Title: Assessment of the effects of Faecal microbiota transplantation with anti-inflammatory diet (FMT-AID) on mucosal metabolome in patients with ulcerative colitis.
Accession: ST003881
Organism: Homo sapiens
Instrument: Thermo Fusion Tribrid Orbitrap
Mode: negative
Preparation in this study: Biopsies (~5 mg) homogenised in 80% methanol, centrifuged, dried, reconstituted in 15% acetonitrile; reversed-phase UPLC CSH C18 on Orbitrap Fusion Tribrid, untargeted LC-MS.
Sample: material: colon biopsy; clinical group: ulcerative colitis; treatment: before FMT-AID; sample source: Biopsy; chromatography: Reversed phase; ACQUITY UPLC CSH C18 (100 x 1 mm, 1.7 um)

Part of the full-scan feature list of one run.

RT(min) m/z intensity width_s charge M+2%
6.94 402.135 3.1e4 14 - -
6.94 743.408 2.3e4 7 - -
6.94 316.152 2.1e4 7 - -
6.94 490.196 2.0e4 14 - -
6.94 798.854 1.7e4 9 2 -
6.97 442.232 2.1e5 7 1 -
6.97 463.184 3.5e4 10 - -
6.97 630.312 2.5e4 10 - -
6.97 204.070 2.2e4 12 - -
6.99 677.867 7.9e4 9 2 -
6.99 473.262 2.7e4 9 - -
6.99 702.368 2.4e4 19 - -
6.99 803.397 2.3e4 7 - -
6.99 326.039 1.6e4 80 - -
7.02 333.113 1.5e5 7 - -
7.02 344.183 4.8e4 14 - -
7.02 300.136 1.5e4 17 - -
7.05 434.131 1.7e5 21 1 -
7.05 241.120 8.1e4 9 - -
7.05 324.038 3.5e4 146 - -
7.05 684.341 3.1e4 9 2 -
7.05 416.150 2.9e4 9 - -
7.05 447.191 2.2e4 9 - -
7.05 486.258 1.6e4 28 - -
7.05 515.284 1.5e4 23 - -
7.08 701.365 8.2e4 14 - -
7.08 433.174 7.8e4 10 1 -
7.08 727.271 6.8e4 7 1 -
7.08 510.258 6.1e4 10 - -
7.08 166.998 5.8e4 169 - -
7.08 679.861 3.2e4 7 2 -
7.08 352.165 3.1e4 9 - -
7.08 379.184 2.5e4 12 - -
7.08 384.176 2.3e4 9 - -
7.08 203.093 2.0e4 7 - -
7.08 215.093 1.7e4 70 - -
7.11 784.496 1.0e5 9 1 -
7.11 330.168 3.9e4 12 - -
7.11 586.280 3.7e4 7 - -
7.11 613.228 2.6e4 12 - -
7.11 194.040 2.1e4 45 - -
7.11 638.426 1.8e4 7 - -
7.14 259.130 7.9e4 14 - -
7.14 358.199 6.1e4 12 - -
7.14 638.323 4.2e4 7 2 -
7.14 169.014 3.6e4 167 - -
7.14 614.353 1.9e4 9 - -
7.14 107.050 1.6e4 92 - -
7.14 470.263 1.5e4 7 - -
7.14 208.025 1.5e4 31 - -
7.14 377.184 1.5e4 16 - -
7.17 210.041 2.7e5 42 1 -
7.17 668.880 1.2e5 9 2 -
7.17 154.015 8.5e4 10 - -
7.17 615.349 7.6e4 7 1 -
7.17 148.040 7.1e4 37 - -
7.17 390.083 3.9e4 59 - -
7.17 273.092 2.9e4 9 - -
7.17 912.555 2.8e4 7 - -
7.17 621.290 2.0e4 10 - -
7.17 585.399 1.8e4 7 - -
7.20 164.035 3.4e4 50 - -
7.20 602.317 3.2e4 9 - -
7.20 240.052 3.2e4 31 - -
7.20 638.296 3.1e4 9 - -
7.20 544.279 2.7e4 12 - -
7.20 903.424 2.5e4 12 - -
7.20 652.296 2.3e4 9 - -
7.20 326.173 1.5e4 9 - -
7.20 350.173 1.5e4 21 - -
7.23 224.057 2.4e5 38 - -
7.23 401.241 3.9e4 14 - -
7.23 219.952 3.1e4 197 - -
7.23 606.254 2.9e4 7 - -
7.23 192.030 2.8e4 37 - -
7.23 334.178 2.8e4 10 - -
7.23 714.406 2.7e4 7 - -
7.23 240.911 1.6e4 125 - -
7.23 576.237 1.6e4 7 - -
7.23 136.040 1.6e4 69 - -
7.25 190.051 1.7e5 7 - -
7.25 180.030 6.2e4 76 - -
7.25 378.168 6.1e4 9 - -
7.25 151.040 4.3e4 16 - -
7.25 585.309 3.9e4 7 - -
7.25 242.067 3.6e4 38 - -
7.25 166.051 3.2e4 45 - -
7.25 432.193 3.0e4 10 - -
7.25 555.280 2.8e4 9 - -
7.25 462.150 2.7e4 9 - -
7.25 457.158 2.1e4 7 - -
7.25 287.052 1.6e4 35 - -
7.25 588.301 1.5e4 7 - -
7.28 586.253 2.6e5 5 2 -
7.28 517.264 4.8e4 10 - -
7.28 309.107 4.6e4 9 - -
7.28 409.187 3.7e4 10 - -
7.28 304.115 3.5e4 7 - -
7.28 454.166 2.8e4 9 - -
7.28 277.096 2.2e4 7 - -
7.28 341.045 1.7e4 7 - -
7.28 397.246 1.5e4 16 - -
7.31 373.210 2.1e5 10 1 -
7.31 401.205 5.0e4 10 - -
7.31 609.254 3.5e4 7 - -
7.31 436.206 3.0e4 10 - -
7.31 443.263 2.5e4 9 - -
7.31 392.183 2.2e4 7 - -
7.31 413.241 1.5e4 38 - -
7.34 746.371 1.1e5 7 2 -
7.34 560.258 8.1e4 7 1 -
7.34 496.217 7.1e4 14 - -
7.34 692.854 6.4e4 7 - -
7.34 528.230 5.7e4 9 - -
7.34 694.823 4.4e4 7 2 -
7.34 180.067 3.5e4 42 - -
7.34 517.198 3.3e4 9 - -
7.34 194.050 2.8e4 50 - -
7.34 518.190 2.4e4 12 - -
7.34 498.216 2.2e4 7 - -
7.34 530.248 1.9e4 9 - -
7.34 501.258 1.7e4 7 - -
7.37 504.230 7.3e4 9 - -
7.37 465.200 4.8e4 7 - -
7.37 523.238 4.2e4 10 - -
7.37 194.051 2.7e4 49 - -
7.37 194.042 2.6e4 40 - -
7.37 257.103 2.1e4 7 - -
7.37 560.168 2.1e4 7 - -
7.37 430.231 1.7e4 7 - -
7.37 630.264 1.5e4 16 - -
7.40 696.359 2.4e5 9 1 -
7.40 786.402 6.6e4 7 1 -
7.40 746.339 6.1e4 10 1 -
7.40 172.040 4.3e4 19 - -
7.40 729.380 2.5e4 9 - -
7.40 328.225 2.3e4 9 - -
7.40 370.162 2.3e4 9 - -
7.40 614.353 1.7e4 7 - -
7.40 718.341 1.7e4 7 - -
7.43 502.253 1.4e5 7 - -
7.43 542.736 1.2e5 7 - -
7.43 615.301 4.1e4 10 - -
7.43 731.834 3.8e4 31 2 -
7.43 429.236 3.4e4 10 - -
7.43 583.311 3.0e4 7 - -
7.43 204.067 2.9e4 17 - -
7.43 199.059 2.6e4 10 - -
7.43 803.401 2.5e4 12 - -
7.43 550.250 1.7e4 7 - -
7.46 495.210 2.4e5 9 - -
7.46 528.268 1.6e5 9 1 -
7.46 279.024 1.1e5 47 1 -
7.46 276.969 3.8e4 59 - -
7.46 194.041 3.3e4 43 - -
7.46 831.375 3.3e4 7 - -
7.46 455.252 2.5e4 12 - -
7.46 690.278 1.9e4 7 - -
7.46 427.220 1.8e4 10 - -
7.46 516.268 1.6e4 7 - -
7.46 443.252 1.6e4 16 - -
7.49 150.056 2.3e5 49 1 -
7.49 225.113 2.2e5 7 - -
7.49 391.199 1.9e5 10 1 -
7.49 262.034 1.6e5 57 1 -
7.49 277.156 7.8e4 12 1 -
7.49 293.971 7.5e4 45 - -
7.49 293.115 4.9e4 10 - -
7.49 252.005 3.5e4 61 - -
7.49 783.391 2.7e4 9 - -
7.49 330.021 2.4e4 43 - -
7.49 193.038 2.3e4 42 - -
7.49 427.176 1.9e4 7 - -
7.49 454.195 1.7e4 7 - -
7.49 222.950 1.5e4 10 - -
7.52 338.969 4.3e4 57 - -
7.52 372.214 4.0e4 9 - -
7.52 679.259 3.2e4 14 - -
7.54 843.496 7.2e4 7 - -
7.54 344.219 4.5e4 10 - -
7.54 383.231 4.1e4 14 - -
7.54 754.843 3.2e4 7 - -
7.54 559.226 2.0e4 9 - -
7.54 440.252 1.7e4 10 - -
7.57 542.284 9.2e4 10 - -
7.57 597.824 5.8e4 9 2 -
7.57 725.433 4.3e4 7 - -
7.57 203.092 4.3e4 7 - -
7.57 487.257 2.7e4 12 - -
7.57 441.236 2.5e4 10 - -
7.57 593.332 2.5e4 7 - -
7.57 527.215 2.5e4 7 - -
7.57 744.392 2.4e4 10 - -
7.57 985.510 2.1e4 7 2 -
7.57 445.231 1.7e4 14 - -
7.57 683.375 1.5e4 9 - -
7.60 186.113 2.2e5 5 - -
7.60 340.224 1.5e5 9 1 -
7.60 321.095 8.3e4 9 - -
7.60 613.819 8.2e4 5 2 -
